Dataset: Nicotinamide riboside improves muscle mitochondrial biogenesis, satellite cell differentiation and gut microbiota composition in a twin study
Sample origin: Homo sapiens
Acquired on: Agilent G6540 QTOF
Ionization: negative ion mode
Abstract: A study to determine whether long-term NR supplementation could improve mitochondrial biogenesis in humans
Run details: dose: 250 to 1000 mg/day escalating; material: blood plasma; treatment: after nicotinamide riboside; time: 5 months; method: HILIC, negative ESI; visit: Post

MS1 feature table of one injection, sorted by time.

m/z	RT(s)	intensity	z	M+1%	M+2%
819.001	687	1.1e3	-	-	-
304.994	687	1.1e3	-	-	-
983.010	687	9.5e2	-	-	-
576.998	688	1.4e3	-	-	-
674.998	688	1.4e3	-	-	-
362.994	688	1.3e3	-	-	-
290.999	688	1.2e3	-	-	-
704.998	688	1.2e3	-	-	-
973.010	688	9.5e2	-	-	-
362.994	689	1.3e3	-	-	-
410.996	689	1.3e3	-	-	-
825.006	689	1.2e3	-	-	-
310.994	689	1.2e3	-	-	-
236.981	689	1.2e3	-	-	-
849.015	689	1.1e3	-	-	-
266.988	689	9.2e2	-	-	-
697.002	689	1.4e3	-	-	-
711.001	689	1.2e3	-	-	-
702.999	689	1.2e3	-	-	-
254.989	689	1.1e3	-	-	-
1115.012	689	9.8e2	-	-	-
957.009	689	9.0e2	-	-	-
426.989	690	1.4e3	-	-	-
549.004	690	1.2e3	-	-	-
246.994	690	1.1e3	-	-	-
328.997	690	9.6e2	-	-	-
933.008	690	9.3e2	-	-	-
788.999	691	1.2e3	-	-	-
743.007	691	1.2e3	-	-	-
774.996	691	9.9e2	-	-	-
715.001	691	1.4e3	-	-	-
925.004	691	1.0e3	-	-	-
544.991	692	1.2e3	-	-	-
260.995	692	1.1e3	-	-	-
230.988	692	1.1e3	-	-	-
856.992	692	1.0e3	-	-	-
611.000	692	1.4e3	-	-	-
861.002	692	1.2e3	-	-	-
869.005	692	1.0e3	-	-	-
907.006	692	1.0e3	-	-	-
592.997	693	1.2e3	-	-	-
941.003	693	1.0e3	-	-	-
975.002	693	1.0e3	-	-	-
498.998	694	1.4e3	-	-	-
292.987	694	1.3e3	-	-	-
652.991	694	1.2e3	-	-	-
364.996	694	1.1e3	-	-	-
765.001	694	1.1e3	-	-	-
626.997	694	1.4e3	-	-	-
757.001	694	1.3e3	-	-	-
625.003	694	1.3e3	-	-	-
637.005	694	1.3e3	-	-	-
795.005	694	1.3e3	-	-	-
496.996	695	1.3e3	-	-	-
829.002	695	1.2e3	-	-	-
673.001	695	1.2e3	-	-	-
883.013	695	1.1e3	-	-	-
242.992	695	1.1e3	-	-	-
168.990	695	1.0e3	-	-	-
881.003	695	1.0e3	-	-	-
917.012	695	9.8e2	-	-	-
801.000	695	9.8e2	-	-	-
865.004	695	9.5e2	-	-	-
282.999	695	9.2e2	-	-	-
506.997	695	1.4e3	-	-	-
462.993	695	1.3e3	-	-	-
414.995	695	1.3e3	-	-	-
460.999	695	1.3e3	-	-	-
545.000	695	1.2e3	-	-	-
428.991	695	1.2e3	-	-	-
407.000	695	1.2e3	-	-	-
543.004	695	1.2e3	-	-	-
723.004	695	1.1e3	-	-	-
943.011	696	1.2e3	-	-	-
849.004	696	1.2e3	-	-	-
787.002	696	1.1e3	-	-	-
310.995	696	1.0e3	-	-	-
875.008	696	9.8e2	-	-	-
250.995	697	1.4e3	-	-	-
696.998	697	1.3e3	-	-	-
639.001	697	1.1e3	-	-	-
675.002	697	1.1e3	-	-	-
735.003	697	1.0e3	-	-	-
176.998	697	1.0e3	-	-	-
1007.015	697	9.3e2	-	-	-
529.001	697	1.4e3	-	-	-
699.000	697	1.3e3	-	-	-
463.001	697	1.3e3	-	-	-
286.988	697	1.2e3	-	-	-
781.010	697	1.1e3	-	-	-
230.988	697	1.1e3	-	-	-
278.989	697	1.1e3	-	-	-
761.009	697	1.1e3	-	-	-
242.990	697	1.0e3	-	-	-
1011.016	697	9.1e2	-	-	-
410.994	698	1.4e3	-	-	-
733.002	698	1.2e3	-	-	-
776.998	698	1.2e3	-	-	-
783.004	698	1.2e3	-	-	-
932.997	698	9.3e2	-	-	-
893.000	698	9.2e2	-	-	-
895.004	698	1.4e3	-	-	-
274.992	698	1.3e3	-	-	-
510.998	698	1.2e3	-	-	-
889.007	698	1.1e3	-	-	-
312.992	698	1.1e3	-	-	-
119.036	698	9.9e2	-	-	-
985.007	698	9.1e2	-	-	-
370.999	699	1.3e3	-	-	-
686.998	699	1.3e3	-	-	-
302.990	699	1.2e3	-	-	-
877.006	699	1.2e3	-	-	-
831.004	699	1.2e3	1	39	-
847.004	699	1.2e3	-	-	-
290.995	699	1.1e3	-	-	-
1035.005	699	1.1e3	-	-	-
873.003	699	9.8e2	-	-	-
857.006	699	9.6e2	-	-	-
436.999	700	1.4e3	-	-	-
284.996	700	1.2e3	-	-	-
899.006	700	1.0e3	-	-	-
436.995	700	1.5e3	-	-	-
743.001	700	1.2e3	-	-	-
428.996	701	1.4e3	-	-	-
578.995	701	1.3e3	-	-	-
378.993	701	1.3e3	-	-	-
723.002	701	1.3e3	-	-	-
855.003	701	1.1e3	-	-	-
923.008	701	9.3e2	-	-	-
572.996	702	1.5e3	-	-	-
645.002	702	1.4e3	-	-	-
426.993	702	1.3e3	-	-	-
909.009	702	1.1e3	-	-	-
306.993	703	1.2e3	-	-	-
447.000	703	1.2e3	-	-	-
959.013	703	1.0e3	-	-	-
310.994	703	9.5e2	-	-	-
757.001	703	1.1e3	-	-	-
238.997	703	9.4e2	-	-	-
979.003	703	9.2e2	-	-	-
280.986	704	1.3e3	-	-	-
604.994	704	1.2e3	-	-	-
867.005	704	1.0e3	-	-	-
919.010	704	1.0e3	-	-	-
328.989	704	9.5e2	-	-	-
691.000	705	1.4e3	-	-	-
705.003	705	1.4e3	-	-	-
857.003	705	1.1e3	-	-	-
801.006	705	1.0e3	-	-	-
424.996	705	1.4e3	-	-	-
852.996	705	1.2e3	-	-	-
262.994	706	1.4e3	-	-	-
819.005	706	1.3e3	-	-	-
536.999	706	1.4e3	-	-	-
224.996	706	1.1e3	-	-	-
234.984	706	1.0e3	-	-	-
510.993	707	1.4e3	-	-	-
320.997	707	1.4e3	-	-	-
771.002	707	1.3e3	-	-	-
236.981	707	1.2e3	-	-	-
250.996	707	1.2e3	-	-	-
977.006	707	9.5e2	-	-	-
709.003	708	1.3e3	-	-	-
759.004	708	1.2e3	-	-	-
692.996	708	1.2e3	-	-	-
791.004	708	1.2e3	-	-	-
845.003	708	1.2e3	-	-	-
725.002	708	1.3e3	-	-	-
843.007	708	1.0e3	-	-	-
935.008	708	1.0e3	-	-	-
939.004	708	9.8e2	-	-	-
252.992	708	9.7e2	-	-	-
259.000	709	1.4e3	-	-	-
274.994	709	1.4e3	-	-	-
729.003	709	1.3e3	-	-	-
803.005	709	1.2e3	-	-	-
378.992	709	1.2e3	-	-	-
921.012	709	1.2e3	-	-	-
310.994	709	1.0e3	-	-	-
428.994	709	1.3e3	-	-	-
711.001	709	1.2e3	-	-	-
657.000	709	1.1e3	-	-	-
881.006	709	9.9e2	-	-	-
913.007	709	9.8e2	-	-	-
212.995	709	9.8e2	-	-	-
538.996	710	1.4e3	-	-	-
777.005	710	1.3e3	-	-	-
825.003	710	1.2e3	-	-	-
266.991	710	1.2e3	-	-	-
837.017	710	1.2e3	-	-	-
320.990	710	1.1e3	-	-	-
757.011	710	1.0e3	-	-	-
734.992	710	9.8e2	-	-	-
312.988	710	9.4e2	-	-	-
891.005	711	1.0e3	-	-	-
799.002	711	1.3e3	-	-	-
591.007	711	1.2e3	-	-	-
292.989	711	1.2e3	-	-	-
741.001	711	1.2e3	-	-	-
835.002	711	1.1e3	-	-	-
272.996	711	1.1e3	-	-	-
867.001	711	1.0e3	-	-	-
1023.015	711	9.5e2	-	-	-
759.010	711	9.3e2	-	-	-
278.990	712	1.4e3	-	-	-
855.009	712	1.1e3	-	-	-
849.010	712	1.1e3	-	-	-
859.011	712	9.5e2	-	-	-
747.011	713	1.4e3	-	-	-
719.008	713	1.3e3	-	-	-
839.005	713	1.3e3	-	-	-
236.980	713	1.2e3	-	-	-
971.009	713	9.3e2	-	-	-
579.000	713	1.4e3	-	-	-
546.992	713	1.3e3	-	-	-
743.010	713	1.0e3	-	-	-
909.007	713	9.6e2	-	-	-
556.992	714	1.3e3	-	-	-
284.995	714	1.2e3	-	-	-
254.989	714	1.1e3	-	-	-
878.997	714	9.8e2	-	-	-
907.009	714	9.3e2	-	-	-
564.995	714	1.5e3	-	-	-
576.999	714	1.3e3	-	-	-
410.990	714	1.3e3	-	-	-
539.001	714	1.3e3	-	-	-
336.987	714	1.2e3	-	-	-
262.997	714	1.2e3	-	-	-
905.002	714	1.2e3	-	-	-
889.007	714	1.1e3	-	-	-
933.009	714	9.5e2	-	-	-
286.989	715	1.1e3	-	-	-
290.992	715	1.0e3	-	-	-
448.996	716	1.5e3	-	-	-
561.005	716	1.3e3	-	-	-
352.994	716	1.3e3	-	-	-
927.001	716	9.4e2	-	-	-
260.995	716	9.3e2	-	-	-
729.004	716	1.2e3	-	-	-
785.002	716	1.1e3	-	-	-
779.005	716	1.1e3	-	-	-
549.002	717	1.4e3	-	-	-
320.997	717	1.3e3	-	-	-
861.009	717	1.1e3	-	-	-
783.003	717	1.0e3	-	-	-
919.005	717	9.7e2	-	-	-
963.000	717	9.5e2	-	-	-
735.005	717	1.2e3	-	-	-
875.005	717	1.1e3	-	-	-
280.992	717	1.1e3	-	-	-
842.992	717	1.0e3	-	-	-
753.006	717	9.5e2	-	-	-
394.990	718	1.4e3	-	-	-
370.993	718	1.3e3	-	-	-
590.996	719	1.4e3	-	-	-
801.004	719	1.3e3	-	-	-
496.990	719	1.2e3	-	-	-
883.004	719	9.5e2	-	-	-
683.003	719	1.4e3	-	-	-
652.994	719	1.1e3	-	-	-
906.994	719	9.3e2	-	-	-
426.994	720	1.2e3	-	-	-
836.998	720	1.0e3	-	-	-
329.001	720	9.8e2	-	-	-
961.007	720	9.8e2	-	-	-
573.000	720	1.4e3	-	-	-
282.995	720	1.3e3	-	-	-
362.990	720	1.1e3	-	-	-
627.003	720	1.1e3	-	-	-
1001.014	720	9.4e2	-	-	-
486.996	721	1.5e3	-	-	-
332.997	721	1.4e3	-	-	-
695.001	721	1.3e3	-	-	-
236.981	721	1.3e3	-	-	-
330.992	721	9.9e2	-	-	-
586.002	721	9.4e2	-	-	-
1011.005	721	9.1e2	-	-	-
258.998	722	1.4e3	-	-	-
492.996	722	1.4e3	-	-	-
592.998	722	1.3e3	-	-	-
725.001	722	1.2e3	-	-	-
758.994	722	1.2e3	-	-	-
917.005	722	1.0e3	-	-	-
873.005	722	9.6e2	-	-	-
619.000	722	1.4e3	-	-	-
334.991	722	1.3e3	-	-	-
929.008	722	9.9e2	-	-	-
405.001	723	1.4e3	-	-	-
252.988	723	1.3e3	-	-	-
789.003	723	1.3e3	-	-	-
429.000	723	1.2e3	-	-	-
869.004	723	1.1e3	-	-	-
290.994	723	1.1e3	-	-	-
799.009	723	1.0e3	-	-	-
901.007	723	9.8e2	-	-	-
454.994	724	1.4e3	-	-	-
611.004	724	1.3e3	-	-	-
715.008	724	1.2e3	-	-	-
328.997	724	1.1e3	-	-	-
711.011	724	1.4e3	-	-	-
280.993	724	1.1e3	-	-	-
791.007	724	1.1e3	-	-	-
312.991	725	1.3e3	-	-	-
240.991	725	1.2e3	-	-	-
286.987	725	1.1e3	-	-	-
238.996	725	9.8e2	-	-	-
882.991	725	9.7e2	-	-	-
747.010	725	1.1e3	-	-	-
663.008	725	1.1e3	-	-	-
905.007	725	1.0e3	-	-	-
855.005	725	1.0e3	-	-	-
870.996	725	9.6e2	-	-	-
830.996	725	9.5e2	-	-	-
681.001	726	1.3e3	-	-	-
212.995	726	1.2e3	-	-	-
691.002	726	1.2e3	-	-	-
816.993	726	1.1e3	-	-	-
607.005	727	1.2e3	-	-	-
641.000	727	1.4e3	-	-	-
517.002	727	1.3e3	-	-	-
656.998	727	1.2e3	-	-	-
1009.008	727	9.8e2	-	-	-
575.003	728	1.2e3	-	-	-
242.993	728	1.1e3	-	-	-
980.995	728	1.0e3	-	-	-
945.002	728	9.2e2	-	-	-
600.999	728	1.4e3	-	-	-
404.994	728	1.4e3	-	-	-
695.006	728	1.3e3	-	-	-
766.995	728	1.2e3	-	-	-
728.999	728	1.1e3	-	-	-
304.996	728	1.0e3	-	-	-
923.001	728	9.6e2	-	-	-
837.007	729	1.2e3	-	-	-
592.994	730	1.3e3	-	-	-
312.994	730	1.2e3	-	-	-
896.998	730	1.1e3	-	-	-
280.988	730	1.0e3	-	-	-
366.991	730	1.4e3	-	-	-
628.997	730	1.3e3	-	-	-
683.000	730	1.3e3	-	-	-
346.991	730	1.3e3	-	-	-
825.000	730	1.2e3	-	-	-
643.002	731	1.2e3	-	-	-
352.994	731	1.2e3	-	-	-
753.003	731	1.1e3	-	-	-
859.009	731	1.1e3	-	-	-
258.997	731	1.4e3	-	-	-
398.993	731	1.3e3	-	-	-
246.999	731	1.2e3	-	-	-
803.004	731	1.1e3	-	-	-
574.994	732	1.4e3	-	-	-
396.997	732	1.4e3	-	-	-
328.985	732	1.0e3	-	-	-
286.990	732	1.0e3	-	-	-
968.004	732	9.0e2	-	-	-
426.990	733	1.4e3	-	-	-
769.004	733	1.4e3	-	-	-
682.996	733	1.2e3	-	-	-
291.007	733	9.5e2	-	-	-
1031.011	733	9.4e2	-	-	-
729.007	733	1.4e3	-	-	-
713.005	733	1.3e3	-	-	-
480.994	733	1.3e3	-	-	-
981.000	733	9.3e2	-	-	-
947.009	734	1.1e3	-	-	-
320.993	734	1.0e3	-	-	-
871.011	734	9.4e2	-	-	-
1061.010	734	9.1e2	-	-	-
416.993	735	1.4e3	-	-	-
352.991	735	1.2e3	-	-	-
272.994	735	1.2e3	-	-	-
763.001	736	1.2e3	-	-	-
278.990	736	1.1e3	-	-	-
821.004	736	1.0e3	-	-	-
487.000	736	1.4e3	-	-	-
711.002	736	1.3e3	-	-	-
364.995	737	1.3e3	-	-	-
827.005	737	1.3e3	-	-	-
739.007	737	1.1e3	-	-	-
274.991	738	1.1e3	-	-	-
328.997	738	1.0e3	-	-	-
366.989	738	1.2e3	-	-	-
689.003	738	1.2e3	-	-	-
943.008	738	1.1e3	-	-	-
826.999	738	1.0e3	-	-	-
681.003	739	1.0e3	-	-	-
320.995	739	1.2e3	-	-	-
875.001	739	9.4e2	-	-	-
891.004	739	9.1e2	-	-	-
291.000	741	1.0e3	-	-	-
230.990	741	1.4e3	-	-	-
398.991	741	1.3e3	-	-	-
224.996	741	9.9e2	-	-	-
544.993	742	1.4e3	-	-	-
310.997	742	1.3e3	-	-	-
629.004	742	1.2e3	-	-	-
452.992	742	1.4e3	-	-	-
280.987	743	1.3e3	-	-	-
246.981	743	1.3e3	-	-	-
